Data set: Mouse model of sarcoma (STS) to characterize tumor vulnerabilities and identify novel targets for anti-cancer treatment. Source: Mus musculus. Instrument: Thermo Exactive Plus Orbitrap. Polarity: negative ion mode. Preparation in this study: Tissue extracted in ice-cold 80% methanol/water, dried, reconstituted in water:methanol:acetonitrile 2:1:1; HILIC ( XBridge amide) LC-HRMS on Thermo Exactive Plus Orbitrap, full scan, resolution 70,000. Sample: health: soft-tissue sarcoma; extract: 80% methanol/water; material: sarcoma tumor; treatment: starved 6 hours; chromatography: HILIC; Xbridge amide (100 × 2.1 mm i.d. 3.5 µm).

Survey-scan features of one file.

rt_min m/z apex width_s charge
4.34 852.580 1.4e4 33 1
4.34 740.352 8.7e3 101 -
4.36 738.348 1.0e5 105 -
4.36 158.034 8.4e4 5 -
4.36 152.023 7.9e4 20 1
4.36 115.076 7.0e4 64 -
4.36 96.067 7.0e4 15 -
4.36 108.020 5.0e4 20 -
4.36 96.179 3.0e4 27 -
4.36 223.028 2.2e4 25 -
4.36 196.073 9.5e3 47 -
4.36 823.446 9.1e3 106 -
4.38 164.058 1.1e5 16 1
4.38 165.041 7.4e4 66 -
4.38 251.079 5.1e4 23 1
4.38 179.038 2.0e4 183 -
4.38 72.009 2.0e4 62 -
4.38 203.104 2.0e4 51 -
4.38 204.051 8.6e3 48 -
4.41 78.959 3.1e4 43 -
4.41 141.980 2.1e4 35 -
4.41 335.110 1.3e4 16 -
4.41 247.082 1.1e4 23 -
4.41 157.014 9.0e3 13 -
4.41 124.052 7.8e3 42 -
4.45 115.076 8.7e4 5 -
4.45 239.060 3.6e4 38 -
4.45 185.155 3.5e4 214 -
4.45 794.413 3.4e4 123 -
4.45 822.443 2.4e4 121 -
4.45 155.046 2.2e4 20 -
4.45 353.037 1.2e4 15 -
4.45 331.053 1.1e4 12 -
4.45 269.051 1.0e4 19 -
4.45 292.544 9.7e3 39 -
4.47 139.985 2.3e5 16 -
4.47 762.513 1.8e5 36 1
4.47 140.010 1.4e5 16 -
4.47 158.034 1.1e5 12 -
4.47 305.099 6.7e4 20 1
